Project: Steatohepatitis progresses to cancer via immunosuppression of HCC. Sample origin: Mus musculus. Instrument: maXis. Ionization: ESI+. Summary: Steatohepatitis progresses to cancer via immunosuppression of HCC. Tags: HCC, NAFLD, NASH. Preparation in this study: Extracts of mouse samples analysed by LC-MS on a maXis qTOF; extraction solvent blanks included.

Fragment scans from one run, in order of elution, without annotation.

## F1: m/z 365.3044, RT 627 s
mz | 365.3047 | 363.2895 | 348.2879 | 348.2607 | 303.2424 | 311.2906 | 348.7782 | 104.0710 | 140.9864 | 330.7579 | 237.0487 | 253.1455 | 161.0807 | 263.1424
Int. | 1000 | 258 | 73 | 70 | 69 | 58 | 56 | 51 | 41 | 41 | 40 | 39 | 37 | 37

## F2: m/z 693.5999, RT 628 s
mz | 351.2879 | 365.3043 | 352.2921 | 363.2881 | 366.3130 | 691.4900 | 351.2355 | 690.4922 | 691.5326 | 184.0734 | 551.5051 | 583.4228 | 494.3494 | 690.4189
Int. | 1000 | 697 | 302 | 223 | 197 | 48 | 43 | 41 | 35 | 33 | 26 | 23 | 22 | 22

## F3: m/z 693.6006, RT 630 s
mz | 351.2879 | 365.3048 | 352.2933 | 366.3012 | 363.2824 | 299.2617 | 364.2869 | 691.4993 | 352.7392 | 690.4188 | 184.0764 | 690.5569 | 353.2906 | 115.8486
Int. | 1000 | 492 | 177 | 121 | 85 | 47 | 41 | 37 | 28 | 26 | 25 | 24 | 23 | 20

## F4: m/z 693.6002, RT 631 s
mz | 351.2875 | 365.3032 | 352.2904 | 363.2866 | 366.3059 | 691.4811 | 353.2935 | 690.4697
Int. | 1000 | 476 | 233 | 153 | 90 | 29 | 22 | 20

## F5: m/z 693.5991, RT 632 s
mz | 351.2871 | 365.3015 | 352.2928 | 363.2906 | 366.3086 | 691.5092 | 184.0736 | 364.2911 | 690.5400 | 691.4338 | 353.2683 | 690.4450 | 293.2206 | 335.2443
Int. | 1000 | 240 | 219 | 214 | 79 | 76 | 67 | 61 | 50 | 41 | 39 | 36 | 28 | 28

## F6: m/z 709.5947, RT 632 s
mz | 351.2888 | 381.2988 | 352.2929 | 184.0753 | 365.3034 | 355.2579 | 353.2762 | 706.5266 | 431.2765 | 366.3056 | 379.2860 | 349.2776 | 185.0773 | 382.3009
Int. | 1000 | 183 | 153 | 144 | 123 | 56 | 52 | 47 | 44 | 42 | 41 | 40 | 25 | 24

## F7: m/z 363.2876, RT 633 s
mz | 363.2887 | 339.2159 | 343.3089 | 95.0869 | 357.2247 | 84.0891 | 205.1963 | 347.3188 | 86.0992 | 319.2263 | 361.3529 | 222.1057 | 317.2478 | 323.2271
Int. | 1000 | 21 | 16 | 13 | 13 | 12 | 12 | 12 | 10 | 10 | 10 | 9 | 9 | 9

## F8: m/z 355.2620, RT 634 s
mz | 355.2621 | 353.2698 | 265.2557 | 263.2391 | 341.3124 | 339.2927 | 335.2718 | 135.1084 | 340.2963 | 129.0923 | 213.1721 | 247.2453 | 109.0944 | 111.1205
Int. | 1000 | 157 | 83 | 48 | 45 | 45 | 44 | 41 | 41 | 39 | 38 | 37 | 34 | 29

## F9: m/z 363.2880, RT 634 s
mz | 363.2891 | 145.0814 | 339.2296 | 269.2751 | 84.0407 | 343.3095 | 163.0737 | 171.0612 | 347.3717 | 96.0877 | 141.1312 | 259.1194 | 347.1956 | 269.0652
Int. | 1000 | 46 | 46 | 42 | 37 | 37 | 34 | 34 | 34 | 33 | 30 | 30 | 30 | 28

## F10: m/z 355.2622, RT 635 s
mz | 355.2621 | 353.2696 | 347.2775 | 109.1067 | 97.1017 | 81.0676 | 76.0369 | 121.0991 | 155.1850 | 111.1178 | 267.2620 | 117.0868 | 125.1294 | 264.2395
Int. | 1000 | 109 | 31 | 29 | 22 | 21 | 17 | 17 | 17 | 17 | 17 | 16 | 16 | 15

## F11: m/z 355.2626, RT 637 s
mz | 355.2627 | 353.2978 | 265.2559 | 109.1017 | 123.1163 | 283.2576 | 149.0877 | 247.2449 | 145.1054 | 81.0667 | 245.1648 | 337.2430 | 131.0906 | 162.0889
Int. | 1000 | 410 | 120 | 73 | 64 | 55 | 51 | 51 | 50 | 47 | 45 | 45 | 44 | 42

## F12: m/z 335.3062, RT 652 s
mz | 335.3068 | 317.2963 | 139.0875 | 318.2872 | 274.2734 | 123.0909 | 171.1313 | 175.0779 | 133.1074 | 333.2054 | 150.0340 | 296.9047 | 248.2186 | 147.0902
Int. | 1000 | 194 | 145 | 96 | 83 | 81 | 73 | 73 | 70 | 70 | 56 | 47 | 45 | 43

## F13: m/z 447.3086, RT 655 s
mz | 447.3101 | 165.0915 | 445.3312 | 97.0967 | 347.2983 | 264.2475 | 137.0198 | 223.1739 | 445.2417 | 93.0433 | 179.1625 | 79.0531 | 151.1131 | 243.2149
Int. | 1000 | 116 | 105 | 72 | 49 | 48 | 46 | 46 | 46 | 44 | 38 | 37 | 37 | 37

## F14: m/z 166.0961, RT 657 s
mz | 166.0975 | 124.0884 | 120.0782 | 139.0891 | 125.0890 | 123.0853 | 138.0978 | 124.0411 | 84.0428 | 150.0618 | 111.0506
Int. | 1000 | 355 | 269 | 165 | 128 | 112 | 112 | 83 | 74 | 58 | 54

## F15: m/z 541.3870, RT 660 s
mz | 541.3872 | 539.3677 | 523.3908 | 503.4139 | 220.1414 | 524.5315 | 539.3067 | 330.2518 | 521.4111 | 539.2650 | 300.2970 | 539.4277 | 262.0886 | 180.1075
Int. | 1000 | 230 | 86 | 68 | 67 | 61 | 61 | 60 | 59 | 59 | 52 | 51 | 49 | 48

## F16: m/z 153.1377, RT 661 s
mz | 153.1394 | 125.0872 | 135.0518 | 126.0926
Int. | 1000 | 87 | 81 | 64

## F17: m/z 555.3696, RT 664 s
mz | 197.0815 | 555.3708 | 537.3566 | 198.0849 | 169.1215 | 209.1579 | 359.3039 | 175.1481 | 81.0672 | 231.1009 | 360.2999 | 223.1003 | 237.1156 | 371.1014
Int. | 1000 | 638 | 182 | 84 | 77 | 76 | 75 | 70 | 67 | 58 | 58 | 56 | 56 | 55

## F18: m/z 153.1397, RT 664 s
mz | 153.1370 | 96.0804 | 115.9529 | 125.1004
Int. | 1000 | 96 | 96 | 81

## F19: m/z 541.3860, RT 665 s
mz | 541.3880 | 539.3613 | 539.4680 | 262.1498 | 538.4918 | 126.0647 | 538.4386 | 282.2922 | 538.4017 | 237.0729 | 413.2303 | 484.3161 | 196.0740 | 307.2711
Int. | 1000 | 190 | 103 | 59 | 52 | 50 | 50 | 48 | 48 | 46 | 44 | 44 | 43 | 43

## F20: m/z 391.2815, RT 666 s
mz | 391.2840 | 380.2244 | 136.9381 | 169.9376 | 239.0587 | 318.1635 | 313.2213 | 337.2034 | 231.2284 | 355.2262 | 167.1469 | 177.1253 | 337.2503 | 195.1197
Int. | 1000 | 123 | 114 | 93 | 90 | 90 | 82 | 82 | 79 | 79 | 76 | 76 | 76 | 74

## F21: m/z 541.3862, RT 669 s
mz | 541.3879 | 539.3666 | 538.8502 | 204.0883 | 523.3936 | 286.7196 | 525.3979 | 538.6895 | 539.3304 | 318.2184 | 504.0024 | 538.3990 | 521.4105 | 538.3076
Int. | 1000 | 147 | 59 | 52 | 52 | 48 | 48 | 46 | 43 | 42 | 40 | 40 | 37 | 37

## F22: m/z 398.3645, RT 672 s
mz | 132.1011 | 398.3642 | 86.0949 | 133.1033 | 265.2550 | 381.3550 | 310.2077 | 352.3517 | 175.0147 | 206.9982 | 158.9290 | 382.3406 | 113.1228 | 159.1160
Int. | 1000 | 791 | 353 | 166 | 127 | 106 | 87 | 81 | 68 | 68 | 62 | 62 | 60 | 60

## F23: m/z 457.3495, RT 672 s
mz | 457.3452 | 298.2548 | 455.3351 | 240.2674 | 86.0923 | 218.0970 | 124.1182 | 172.0769 | 119.0866 | 140.1040 | 158.0022 | 173.0819 | 133.0644 | 281.1271
Int. | 1000 | 543 | 322 | 225 | 92 | 88 | 70 | 70 | 66 | 64 | 61 | 61 | 59 | 59

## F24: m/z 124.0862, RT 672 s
mz | 124.0865 | 83.0615 | 84.0529
Int. | 1000 | 20 | 15

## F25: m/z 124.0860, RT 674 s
mz | 124.0865 | 84.0426 | 76.0185 | 74.9341 | 116.9724
Int. | 1000 | 33 | 28 | 17 | 17

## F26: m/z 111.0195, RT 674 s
mz | 106.0137 | 97.0066 | 88.0039 | 100.0136 | 88.9996 | 78.9975 | 109.0183 | 90.0699 | 87.0060 | 107.0117 | 98.0039 | 84.9452 | 99.0039 | 108.9093
Int. | 1000 | 910 | 763 | 616 | 531 | 378 | 277 | 232 | 209 | 175 | 158 | 130 | 130 | 79

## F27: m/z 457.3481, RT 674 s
mz | 457.3448 | 455.3408 | 298.2564 | 299.2529 | 120.0765 | 354.3440 | 238.2517 | 116.0465 | 240.2879 | 166.0835 | 172.0783 | 309.2577 | 240.2684 | 230.1656
Int. | 1000 | 467 | 333 | 194 | 188 | 139 | 121 | 118 | 118 | 112 | 112 | 106 | 103 | 94

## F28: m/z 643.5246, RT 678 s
mz | 643.5238 | 641.4766 | 640.5365 | 641.5434 | 264.2664 | 640.4574 | 630.6236 | 639.5275 | 319.2232 | 347.2558 | 282.2853 | 362.2376 | 175.1136 | 364.2537
Int. | 1000 | 947 | 243 | 151 | 57 | 42 | 36 | 32 | 30 | 28 | 27 | 22 | 21 | 21

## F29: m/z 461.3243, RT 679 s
mz | 461.3269 | 459.3612 | 166.0838 | 167.0898 | 135.1155 | 459.3028 | 459.4031 | 459.2713 | 442.3444 | 359.2173 | 119.0725 | 317.2563 | 83.0351 | 292.1217
Int. | 1000 | 117 | 65 | 59 | 54 | 51 | 46 | 44 | 43 | 39 | 38 | 38 | 32 | 32

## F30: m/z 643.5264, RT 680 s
mz | 643.5230 | 641.4758 | 640.5339 | 641.5458 | 264.2684 | 640.4880 | 630.6108 | 623.4736 | 625.4886 | 252.2699 | 641.3942 | 319.2287 | 627.4945 | 264.1648
Int. | 1000 | 849 | 242 | 140 | 90 | 83 | 43 | 33 | 30 | 22 | 22 | 22 | 20 | 19

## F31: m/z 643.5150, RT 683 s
mz | 641.4744 | 640.5356 | 641.5393 | 264.2687 | 640.4607 | 345.2445 | 641.3985 | 623.4763 | 319.2180 | 245.2299 | 291.1617 | 183.1027 | 339.2829 | 625.7670
Int. | 1000 | 302 | 203 | 166 | 77 | 43 | 43 | 40 | 34 | 31 | 28 | 27 | 26 | 26

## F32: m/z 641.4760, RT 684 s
mz | 641.4707 | 639.5350 | 639.4587 | 167.1098 | 623.4700 | 638.5189 | 339.2954 | 637.5125 | 95.0833 | 362.2402 | 291.1474 | 489.3929 | 136.1203 | 279.2317
Int. | 1000 | 436 | 276 | 57 | 57 | 51 | 44 | 40 | 39 | 38 | 36 | 35 | 33 | 33

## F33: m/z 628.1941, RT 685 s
mz | 371.1018 | 355.0707 | 223.0643 | 299.0642 | 225.0445 | 372.1049 | 445.1194 | 285.0117 | 373.0970 | 356.0708 | 357.0702 | 359.0345 | 281.0519 | 266.9970
Int. | 1000 | 708 | 461 | 376 | 333 | 308 | 250 | 207 | 190 | 165 | 136 | 132 | 130 | 108

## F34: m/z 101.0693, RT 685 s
mz | 101.0692 | 88.9993
Int. | 1000 | 81

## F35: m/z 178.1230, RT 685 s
mz | 178.1205 | 119.0495 | 91.0519 | 121.0599 | 148.0836 | 137.9448 | 138.1022
Int. | 1000 | 133 | 90 | 71 | 68 | 59 | 50

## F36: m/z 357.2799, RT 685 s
mz | 357.2820 | 355.2602 | 162.1376 | 293.2173 | 135.1188 | 327.2888 | 133.1025 | 171.1141 | 109.0620 | 169.1032 | 159.1128 | 123.1201 | 149.0853 | 268.2269
Int. | 1000 | 452 | 279 | 274 | 240 | 212 | 207 | 207 | 202 | 192 | 178 | 173 | 173 | 173

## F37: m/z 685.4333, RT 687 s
mz | 685.4309 | 683.4791 | 683.5328 | 682.4715 | 303.1979 | 135.1159 | 184.0722 | 161.1442 | 279.2404 | 681.4799 | 241.2031 | 261.2226 | 299.0789 | 497.2747
Int. | 1000 | 153 | 111 | 105 | 68 | 59 | 49 | 44 | 44 | 43 | 42 | 40 | 39 | 39

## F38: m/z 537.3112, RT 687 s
mz | 537.3080 | 535.3887 | 282.2756 | 217.1167 | 519.3681 | 159.1212 | 502.4043 | 534.4020 | 387.1443 | 234.0835 | 248.1800 | 264.2370 | 247.1311 | 347.3316
Int. | 1000 | 178 | 79 | 78 | 69 | 61 | 61 | 60 | 56 | 55 | 51 | 50 | 48 | 48

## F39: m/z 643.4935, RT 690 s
mz | 643.4940 | 641.4719 | 640.5325 | 641.5345 | 640.4623 | 264.2679 | 640.4252 | 630.6100 | 175.1101 | 279.2282 | 364.2550 | 639.5330 | 625.4929 | 126.0276
Int. | 1000 | 764 | 215 | 181 | 119 | 107 | 65 | 58 | 41 | 41 | 37 | 37 | 35 | 34

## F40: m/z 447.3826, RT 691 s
mz | 447.3855 | 187.0364 | 307.2656 | 445.3277 | 429.3717 | 139.0741 | 430.3741 | 165.0909 | 195.1244 | 313.2513 | 188.0439 | 135.1160 | 166.0927 | 233.1566
Int. | 1000 | 891 | 624 | 273 | 244 | 171 | 162 | 156 | 121 | 103 | 97 | 94 | 94 | 94

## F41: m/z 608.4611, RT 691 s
mz | 608.4697 | 184.0722 | 104.1039 | 590.4492 | 425.4057 | 297.2398 | 185.0756 | 606.4377 | 205.1610 | 605.4333 | 277.2177 | 587.5015 | 371.0980 | 606.6182
Int. | 1000 | 905 | 99 | 99 | 89 | 56 | 55 | 55 | 54 | 52 | 51 | 49 | 40 | 38

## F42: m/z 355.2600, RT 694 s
mz | 355.2647 | 336.1857 | 219.2126 | 145.0990 | 289.1728 | 107.0850 | 246.0540 | 339.7051 | 121.0969 | 198.0705 | 268.8226 | 200.0128 | 239.1814 | 279.1407
Int. | 1000 | 139 | 131 | 116 | 116 | 100 | 100 | 96 | 93 | 89 | 89 | 85 | 77 | 70

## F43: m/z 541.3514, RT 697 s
mz | 541.3483 | 234.0851 | 539.3760 | 175.0721 | 193.0766 | 538.4788 | 233.0796 | 330.2496 | 391.1222 | 522.0192 | 83.0834 | 283.2793 | 284.2975 | 311.2972
Int. | 1000 | 301 | 163 | 97 | 76 | 52 | 51 | 49 | 49 | 49 | 47 | 43 | 42 | 41

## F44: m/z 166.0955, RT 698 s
mz | 166.0975 | 124.0889 | 120.0754 | 148.0867 | 83.0570 | 125.0723 | 85.0384 | 148.1069 | 115.9631 | 126.0143
Int. | 1000 | 572 | 271 | 160 | 157 | 102 | 80 | 80 | 52 | 52

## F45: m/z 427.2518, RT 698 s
mz | 427.2511 | 197.0164 | 178.9991 | 281.0670 | 198.9935 | 229.0115 | 180.9779 | 265.0755 | 195.0000 | 425.3052 | 166.9857 | 425.3650 | 160.1409 | 180.1052
Int. | 1000 | 339 | 288 | 231 | 219 | 199 | 197 | 197 | 165 | 157 | 137 | 117 | 108 | 105

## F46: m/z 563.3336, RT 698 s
mz | 563.3358 | 561.4229 | 561.4824 | 264.2690 | 560.4912 | 330.2570 | 560.4004 | 311.3021 | 95.0840 | 561.3780 | 201.0690 | 282.2751 | 155.1059 | 361.3058
Int. | 1000 | 167 | 148 | 73 | 70 | 54 | 44 | 40 | 39 | 38 | 35 | 33 | 32 | 32

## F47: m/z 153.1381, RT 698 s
mz | 153.1376 | 125.0958
Int. | 1000 | 78

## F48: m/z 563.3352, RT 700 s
mz | 563.3354 | 561.4939 | 561.4116 | 560.3856 | 264.2690 | 543.4729 | 525.4670 | 560.4875 | 560.4302 | 177.1659 | 261.2214 | 560.2764 | 547.3811 | 99.0776
Int. | 1000 | 188 | 161 | 124 | 77 | 55 | 51 | 48 | 47 | 45 | 36 | 35 | 31 | 30

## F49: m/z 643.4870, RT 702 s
mz | 643.4885 | 641.4743 | 264.2687 | 640.5385 | 630.6232 | 640.4214 | 317.2118 | 529.3938 | 346.2490 | 627.3876 | 641.5955 | 95.0863 | 364.2492 | 311.2085
Int. | 1000 | 422 | 219 | 166 | 83 | 73 | 52 | 45 | 41 | 41 | 39 | 37 | 36 | 36

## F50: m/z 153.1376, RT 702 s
mz | 153.1387 | 151.0827 | 79.0532 | 131.9522
Int. | 1000 | 71 | 69 | 69

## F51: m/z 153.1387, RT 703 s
mz | 153.1392 | 124.0940
Int. | 1000 | 110

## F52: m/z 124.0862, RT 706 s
mz | 124.0857 | 83.0587
Int. | 1000 | 31

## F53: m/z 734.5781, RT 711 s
mz | 572.5256 | 184.0728 | 554.5151 | 282.2795 | 573.5304 | 734.5707 | 555.5148 | 300.2903 | 264.2682 | 536.5063 | 252.2697 | 272.2618 | 732.5922 | 556.5229
Int. | 1000 | 643 | 539 | 387 | 343 | 176 | 172 | 138 | 124 | 124 | 65 | 59 | 57 | 50

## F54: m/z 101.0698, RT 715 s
mz | 101.0691 | 89.0050 | 98.0061
Int. | 1000 | 127 | 75

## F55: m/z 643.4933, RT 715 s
mz | 641.4743 | 643.4934 | 640.5337 | 641.5388 | 264.2641 | 640.4735 | 282.2769 | 639.5425 | 178.1218 | 623.4699 | 175.1331 | 625.4861 | 363.2525 | 85.0901
Int. | 1000 | 912 | 411 | 219 | 172 | 136 | 100 | 84 | 71 | 56 | 53 | 52 | 50 | 49

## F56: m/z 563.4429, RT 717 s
mz | 101.0695 | 561.4855 | 561.4133 | 560.4749 | 560.3818 | 264.2779 | 561.3611 | 121.1004 | 553.8075 | 170.1043 | 151.1468 | 183.0564 | 102.0634 | 282.2820
Int. | 1000 | 221 | 198 | 154 | 110 | 107 | 88 | 77 | 67 | 64 | 62 | 62 | 59 | 57

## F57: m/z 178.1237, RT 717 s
mz | 178.1242 | 136.0889 | 153.9364 | 155.9812 | 120.0468
Int. | 1000 | 98 | 79 | 69 | 63

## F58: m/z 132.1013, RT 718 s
mz | 132.1015 | 86.0946 | 115.9651 | 120.0313 | 118.0277 | 87.0999 | 100.0087
Int. | 1000 | 799 | 30 | 26 | 19 | 18 | 17

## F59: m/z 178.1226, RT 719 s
mz | 178.1239 | 136.0482 | 119.0464 | 160.0882
Int. | 1000 | 80 | 72 | 60

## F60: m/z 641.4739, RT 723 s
mz | 641.4727 | 639.5323 | 639.4572 | 638.5133 | 339.2971 | 621.5958 | 95.0843 | 217.1481 | 241.0596 | 293.2038 | 431.3865 | 624.5164 | 187.1106 | 429.3541
Int. | 1000 | 331 | 96 | 57 | 46 | 41 | 36 | 33 | 31 | 30 | 30 | 29 | 27 | 26
